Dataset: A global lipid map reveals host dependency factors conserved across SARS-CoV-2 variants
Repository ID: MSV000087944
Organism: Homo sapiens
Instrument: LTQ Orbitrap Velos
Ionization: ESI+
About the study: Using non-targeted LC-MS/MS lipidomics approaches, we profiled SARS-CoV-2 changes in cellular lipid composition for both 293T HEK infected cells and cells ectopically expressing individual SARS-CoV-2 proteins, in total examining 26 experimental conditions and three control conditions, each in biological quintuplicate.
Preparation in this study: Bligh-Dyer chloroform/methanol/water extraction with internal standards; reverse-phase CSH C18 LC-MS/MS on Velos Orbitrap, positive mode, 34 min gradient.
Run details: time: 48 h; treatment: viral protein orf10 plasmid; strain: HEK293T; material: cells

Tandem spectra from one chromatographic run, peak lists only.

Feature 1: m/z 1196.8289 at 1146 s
193.7829 (0.245);
219.1759 (0.663);
221.9295 (0.240);
392.3614 (0.247);
433.2407 (0.265);
457.0562 (0.268);
563.2335 (0.699);
564.2372 (1.000);
565.2406 (0.254);
587.9627 (0.239);
619.2947 (0.394);
620.3018 (0.523);
675.3555 (0.246);
676.3635 (0.834);
689.5214 (0.245);
692.6777 (0.247);
692.7994 (0.280);
732.4300 (0.711);
733.4399 (0.266);
839.8171 (0.289);
847.8273 (0.264);
1180.8701 (0.261)

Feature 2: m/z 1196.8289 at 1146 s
564.2955 (0.207);
619.3216 (0.153);
620.3695 (0.195);
675.3957 (0.202);
676.4161 (0.436);
677.4648 (0.161);
728.7413 (0.175);
729.4720 (0.365);
730.2938 (0.526);
731.4008 (0.569);
732.4639 (0.591);
733.4579 (0.333);
785.2286 (0.416);
786.2795 (1.000);
787.3698 (0.458);
840.5073 (0.172);
841.4901 (0.554);
842.4771 (0.858);
843.4503 (0.371);
897.3330 (0.284);
898.3712 (0.497);
899.4151 (0.275)

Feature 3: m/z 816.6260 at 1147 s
95.0865 (0.109);
97.1017 (0.046);
109.1025 (0.063);
115.1334 (0.048);
121.1024 (0.076);
184.0745 (0.312);
208.0000 (0.077);
210.0039 (0.044);
265.2545 (0.060);
293.2866 (0.089);
321.9599 (0.040);
323.9596 (0.045);
339.2919 (0.041);
355.4249 (0.042);
357.6583 (0.042);
411.0022 (0.040);
556.1898 (0.060);
566.7487 (0.040);
631.5692 (1.000);
714.1484 (0.063);
734.4766 (0.228);
792.8405 (0.061)

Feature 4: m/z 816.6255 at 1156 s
91.0713 (0.068);
95.0863 (0.144);
97.1022 (0.117);
155.0119 (0.070);
184.0746 (0.826);
262.0223 (0.067);
269.8302 (0.067);
293.2875 (0.193);
329.9232 (0.067);
367.3274 (0.106);
414.1200 (0.069);
492.3021 (0.068);
507.8552 (0.079);
512.3624 (0.067);
576.2067 (0.067);
580.5471 (0.177);
601.1596 (0.070);
631.5685 (1.000);
666.0237 (0.071);
714.1064 (0.068);
734.4726 (0.071);
757.5045 (0.080)

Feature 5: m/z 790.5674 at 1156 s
550.3762 (0.041);
605.8235 (1.000);
649.5540 (0.111)

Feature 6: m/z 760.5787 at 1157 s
184.0742 (1.000);
185.0779 (0.230);
186.0787 (0.088)

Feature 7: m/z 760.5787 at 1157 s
184.0819 (1.000);
185.0882 (0.248);
186.0767 (0.054);
478.2565 (0.046);
506.3822 (0.039);
701.7317 (0.059);
760.5859 (0.279)

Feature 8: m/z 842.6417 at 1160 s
91.0956 (0.036);
98.0234 (0.043);
98.0290 (0.042);
129.9772 (0.040);
174.9955 (0.039);
184.0742 (0.992);
199.0210 (0.044);
208.9804 (0.046);
219.1761 (0.046);
263.9460 (0.045);
478.2283 (0.066);
518.9907 (0.050);
607.6542 (0.047);
659.5089 (0.122);
760.4886 (1.000);
777.4287 (0.043)

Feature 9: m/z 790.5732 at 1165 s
184.0450 (0.322);
550.3914 (0.046);
605.6461 (1.000);
648.6252 (0.304);
649.6074 (0.251);
746.4767 (0.361);
747.5126 (0.121)

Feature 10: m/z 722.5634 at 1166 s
184.0745 (1.000);
185.0781 (0.267);
186.0788 (0.120);
722.5598 (0.082)

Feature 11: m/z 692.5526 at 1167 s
184.0742 (1.000);
185.0777 (0.268);
186.0786 (0.108);
692.5535 (0.076)

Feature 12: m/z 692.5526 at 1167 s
184.0200 (1.000);
185.0558 (0.282);
186.0778 (0.109);
451.3464 (0.044);
452.3581 (0.033)

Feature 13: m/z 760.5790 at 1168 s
184.0742 (1.000);
185.0778 (0.227);
186.0786 (0.089)

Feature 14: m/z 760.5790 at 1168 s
183.9867 (1.000);
185.0074 (0.226);
186.0400 (0.057);
701.5179 (0.089);
717.4483 (0.031)

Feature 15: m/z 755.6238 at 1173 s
184.0765 (1.000);
185.0999 (0.263);
186.0984 (0.068);
572.6116 (0.033);
695.5196 (0.064);
696.5781 (0.143)

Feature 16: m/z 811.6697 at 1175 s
184.0523 (0.267);
185.0945 (0.033);
528.3630 (0.063);
529.2933 (0.046);
743.5975 (0.033);
752.6138 (0.115);
753.6187 (1.000);
794.4547 (0.061)

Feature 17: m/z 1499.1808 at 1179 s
746.6149 (1.000);
747.6708 (0.031);
752.7288 (0.107);
753.6777 (0.987);
760.6556 (0.120);
767.7775 (0.141);
929.5798 (0.064);
936.6847 (0.059);
1440.1085 (0.066)

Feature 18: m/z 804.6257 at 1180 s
184.1920 (0.063);
490.5310 (0.038);
605.6012 (0.835);
619.5918 (0.560);
631.8374 (0.040);
663.6590 (0.272);
745.4782 (0.166);
746.6200 (1.000);
747.2509 (0.033);
761.7908 (0.032)

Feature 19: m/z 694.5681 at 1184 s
184.0742 (1.000);
185.0778 (0.282);
186.0785 (0.124)

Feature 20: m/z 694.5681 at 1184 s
184.0384 (1.000);
185.0316 (0.310);
186.0178 (0.125)

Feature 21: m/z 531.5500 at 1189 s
105.0015 (0.039);
259.3137 (0.153);
271.3137 (1.000);
289.3246 (0.200)

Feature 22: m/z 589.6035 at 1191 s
139.1814 (0.039);
141.1215 (0.044);
237.2550 (0.031);
277.3331 (0.041);
307.3680 (0.116);
339.2895 (0.038);
343.2454 (0.119);
431.6658 (0.055);
513.6967 (0.427);
515.3023 (0.049);
530.4751 (0.167);
531.5973 (1.000);
532.2233 (0.084);
532.8745 (0.137);
545.7000 (0.047);
553.7263 (0.140);
571.4991 (0.037)

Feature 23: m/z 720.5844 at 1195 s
184.0742 (1.000);
185.0778 (0.260);
186.0785 (0.104)

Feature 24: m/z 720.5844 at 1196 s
184.0845 (1.000);
185.0694 (0.292);
186.0908 (0.125);
677.5562 (0.039)

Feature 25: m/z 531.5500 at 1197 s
105.0005 (0.062);
259.3135 (0.150);
271.3138 (1.000);
289.3251 (0.212);
323.9639 (0.053);
389.8329 (0.038);
478.9722 (0.035);
481.1411 (0.038);
513.5363 (0.067)

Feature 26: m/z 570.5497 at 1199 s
123.0856 (0.058);
125.1203 (0.030);
135.0432 (0.100);
137.1578 (0.052);
149.1382 (0.072);
151.1290 (0.036);
207.2057 (0.047);
225.1790 (0.478);
254.2967 (0.183);
271.2750 (0.056);
272.2935 (1.000);
328.3499 (0.133);
496.5316 (0.129)

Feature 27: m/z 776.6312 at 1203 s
385.3344 (0.219);
386.3344 (0.387);
387.3600 (0.256);
390.3524 (0.713);
391.3463 (1.000);
392.3583 (0.521);
591.5478 (0.087);
593.6059 (0.052);
635.6174 (0.136);
716.6824 (0.086);
717.6100 (0.255);
733.4656 (0.042);
758.6257 (0.255)

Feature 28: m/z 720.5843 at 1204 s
184.0742 (1.000);
185.0778 (0.261);
186.0786 (0.116)

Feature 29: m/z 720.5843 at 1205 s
184.0411 (1.000);
185.0330 (0.322);
186.0509 (0.123)

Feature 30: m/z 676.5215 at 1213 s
121.1020 (0.034);
124.9382 (0.039);
135.1180 (0.043);
237.2226 (0.031);
266.2849 (0.060);
267.2894 (0.091);
268.2944 (0.041);
285.2997 (0.030);
311.2597 (0.653);
312.2632 (1.000);
313.2658 (0.595);
364.2621 (0.083);
365.2668 (0.154);
366.2702 (0.075);
535.5107 (0.069)

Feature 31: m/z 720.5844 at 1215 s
184.0744 (1.000);
185.0781 (0.264);
186.0789 (0.112)

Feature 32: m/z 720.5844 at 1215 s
184.0326 (1.000);
185.0213 (0.283);
186.0347 (0.121)

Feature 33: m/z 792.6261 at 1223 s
184.0244 (0.153);
606.7475 (0.082);
607.6303 (0.303);
651.5551 (1.000);
732.5647 (0.063);
733.5861 (0.416);
734.5876 (0.926);
749.0695 (0.031);
749.6735 (0.031);
774.7028 (0.077)

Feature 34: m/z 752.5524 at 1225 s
120.9665 (0.365);
146.9822 (0.133);
164.0091 (0.883);
184.0740 (0.112);
267.2880 (0.175);
362.2787 (0.066);
364.2621 (0.106);
365.2646 (0.177);
366.2690 (0.097);
387.2920 (0.408);
388.2947 (0.746);
389.2972 (0.672);
391.2795 (0.096);
427.2263 (0.060);
443.6791 (0.062);
459.4913 (0.059);
548.9091 (0.066);
589.5208 (0.607);
611.5030 (1.000);
693.4874 (0.285);
709.4836 (0.448);
752.5619 (0.355)

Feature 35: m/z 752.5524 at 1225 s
266.3099 (0.070);
361.3857 (0.042);
362.2733 (0.108);
363.2914 (0.092);
364.2939 (0.750);
365.2526 (1.000);
366.2573 (0.477);
387.2813 (0.266);
388.3122 (0.530);
389.2725 (0.435);
390.2676 (0.188);
391.2852 (0.442);
392.3588 (0.185);
611.4579 (0.122);
693.4204 (0.126);
709.4700 (0.279);
733.6940 (0.035);
734.5792 (0.577)

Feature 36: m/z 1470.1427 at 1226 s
734.6132 (0.618);
735.6602 (1.000);
736.6703 (0.496);
748.6559 (0.093);
749.7472 (0.163);
750.6830 (0.063);
918.7881 (0.076);
919.7572 (0.048);
1411.1786 (0.067)

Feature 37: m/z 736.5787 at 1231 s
184.0744 (1.000);
185.0780 (0.255);
186.0788 (0.109)

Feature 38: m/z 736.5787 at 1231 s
184.0912 (1.000);
185.0919 (0.276);
186.0857 (0.128)

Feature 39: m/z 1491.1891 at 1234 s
730.6512 (0.076);
731.6313 (0.562);
745.7098 (0.043);
760.5771 (0.859);
761.7043 (0.032);
774.6534 (0.081);
942.7352 (0.116);
943.6743 (1.000)

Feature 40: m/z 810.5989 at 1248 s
146.9827 (0.452);
184.0744 (1.000);
604.5420 (0.149);
605.5450 (0.040);
625.5203 (0.041);
626.5240 (0.260);
627.5269 (0.072);
750.5170 (0.081)

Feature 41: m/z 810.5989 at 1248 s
184.0737 (0.111);
625.7010 (0.043);
626.6368 (0.222);
627.6105 (0.065);
749.8190 (0.234);
750.8893 (1.000);
751.6277 (0.232)

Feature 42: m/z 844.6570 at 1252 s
95.0865 (0.112);
97.1023 (0.082);
109.1024 (0.037);
111.1191 (0.032);
184.0746 (0.260);
265.2551 (0.110);
265.9867 (0.033);
278.0017 (0.032);
306.0949 (0.031);
321.3198 (0.092);
324.2589 (0.035);
339.2945 (0.065);
352.2909 (0.059);
359.8743 (0.033);
395.3566 (0.073);
424.3480 (0.034);
445.5268 (0.030);
650.1703 (0.032);
659.6014 (1.000);
825.6252 (0.050)

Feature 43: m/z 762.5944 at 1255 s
184.0744 (1.000);
185.0780 (0.221);
186.0788 (0.082)

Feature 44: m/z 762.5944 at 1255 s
184.0701 (1.000);
185.0685 (0.232);
186.0798 (0.071);
506.3270 (0.055);
718.5944 (0.063);
719.5980 (0.048);
762.5911 (0.188)

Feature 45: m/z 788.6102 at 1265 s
184.0170 (1.000);
185.0251 (0.185);
186.0363 (0.037);
506.2930 (0.068);
745.5629 (0.030);
788.6183 (0.146)

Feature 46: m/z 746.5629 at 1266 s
95.0861 (0.048);
176.9931 (1.000);
184.0741 (0.931);
185.0785 (0.069);
186.0794 (0.037);
198.0905 (0.059);
225.2224 (0.034);
265.2556 (0.047);
266.2571 (0.034);
340.2928 (0.035);
570.5493 (0.241);
592.5333 (0.210);
603.5380 (0.074);
604.5449 (0.057);
605.5443 (0.648)

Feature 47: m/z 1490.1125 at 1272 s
604.5855 (1.000);
605.7434 (0.214);
745.7970 (0.088);
746.7139 (0.249);
771.5952 (0.182);
898.7820 (0.183)

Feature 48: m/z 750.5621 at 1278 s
146.9831 (0.035);
184.0741 (1.000);
185.0777 (0.252);
186.0789 (0.094)

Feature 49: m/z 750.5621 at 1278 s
184.0607 (1.000);
185.0706 (0.257);
359.3925 (0.036);
364.3551 (0.048);
386.3307 (0.058);
387.3268 (0.052);
392.3624 (0.127);
603.6174 (0.033);
607.5404 (0.040);
608.6422 (0.039);
609.6516 (0.032);
625.5344 (0.174);
626.6012 (0.340);
662.9633 (0.053);
663.6666 (0.227);
705.5780 (0.051);
706.5742 (0.350);
707.6273 (0.206);
732.7015 (0.042)

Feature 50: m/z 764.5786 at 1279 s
184.1167 (0.031);
280.2773 (0.061);
361.2840 (0.038);
378.2770 (1.000);
387.2839 (0.543);
404.3370 (0.167);
623.4960 (0.049);
663.4266 (0.034);
746.5352 (0.175)

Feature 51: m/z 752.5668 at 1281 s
363.2886 (0.322);
364.2716 (0.332);
389.3362 (0.167);
390.3334 (1.000);
611.4911 (0.403);
665.6296 (0.034);
693.5206 (0.052);
734.5701 (0.191)

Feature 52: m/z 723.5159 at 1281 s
184.1091 (0.137);
185.0385 (0.069);
186.0587 (0.051);
598.9196 (0.087);
599.5421 (0.761);
603.6310 (0.179);
608.4785 (0.048);
625.5398 (1.000);
663.5027 (0.077);
664.4564 (0.458);
680.5666 (0.114);
706.5505 (0.187)

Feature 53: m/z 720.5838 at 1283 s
184.0758 (1.000);
185.0709 (0.295);
186.0876 (0.121);
479.3981 (0.057);
480.5201 (0.050);
579.6823 (0.045)

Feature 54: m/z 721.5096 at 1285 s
182.9880 (0.032);
184.0743 (1.000);
185.0780 (0.356);
186.0786 (0.442);
187.0814 (0.080);
323.9659 (0.033);
421.6881 (0.034);
438.7463 (0.032);
471.5150 (0.030);
563.1609 (0.030)

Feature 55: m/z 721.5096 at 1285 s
184.0045 (1.000);
185.1161 (0.706);
186.1169 (0.451);
187.1481 (0.176);
255.2933 (0.066);
263.1895 (0.048);
299.2755 (0.042);
386.7739 (0.069);
481.4371 (0.111);
482.5660 (0.090);
483.4598 (0.052);
538.5374 (0.047);
581.6625 (0.084);
598.6557 (0.043);
607.5875 (0.135);
662.7288 (0.073);
663.4293 (0.790);
664.8978 (0.051);
676.8466 (0.076);
679.4659 (0.113);
704.7377 (0.081);
705.6243 (0.682)

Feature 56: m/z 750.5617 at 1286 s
184.0742 (1.000);
185.0778 (0.272);
186.0781 (0.103)

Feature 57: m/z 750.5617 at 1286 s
183.9979 (1.000);
185.0705 (0.340);
186.1145 (0.079);
364.2286 (0.218);
392.2908 (0.112);
462.4016 (0.112);
505.2820 (0.035);
561.5169 (0.045);
587.6859 (0.115);
603.6663 (0.110);
606.7133 (0.062);
608.5790 (0.034);
609.6011 (0.123);
625.7040 (0.189);
626.5060 (0.289);
627.6045 (0.036);
652.5692 (0.112);
663.3864 (0.144);
706.4791 (0.152);
707.5554 (0.204);
721.6502 (0.214);
732.7755 (0.061)

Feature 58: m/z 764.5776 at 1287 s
184.0685 (0.310);
359.3141 (0.053);
378.3337 (1.000);
387.4257 (0.328);
392.3685 (0.034);
404.3522 (0.118);
406.4166 (0.246);
579.7339 (0.031);
623.6150 (0.058);
640.6888 (0.095);
663.6122 (0.072);
706.6580 (0.040);
721.5604 (0.047);
740.7670 (0.034);
746.6729 (0.181);
747.7343 (0.036)

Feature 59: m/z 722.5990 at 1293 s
184.0741 (1.000);
185.0777 (0.260);
186.0785 (0.109)

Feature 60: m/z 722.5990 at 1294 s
184.0567 (1.000);
185.0865 (0.291);
186.0527 (0.102)

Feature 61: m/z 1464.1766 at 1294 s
720.6448 (1.000);
721.3467 (0.032);
734.7053 (0.102);
743.8486 (0.059);
744.6964 (0.655);
758.6599 (0.117);
903.7899 (0.045);
927.6282 (0.081);
1405.3469 (0.032)

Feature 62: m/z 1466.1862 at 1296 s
720.5610 (1.000);
721.6057 (0.507);
722.6251 (0.253);
734.6523 (0.129);
735.6658 (0.061);
744.5769 (0.177);
745.6592 (0.368);
746.6454 (0.804);
758.6550 (0.050);
759.6743 (0.106);
760.6552 (0.151);
903.8018 (0.052);
927.6987 (0.031);
928.7498 (0.053);
929.6890 (0.085);
1407.2095 (0.094)

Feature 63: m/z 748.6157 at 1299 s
184.0736 (1.000);
185.0731 (0.261);
186.0807 (0.081);
386.2627 (0.034);
607.6135 (0.062);
704.9518 (0.046);
705.5731 (0.478)
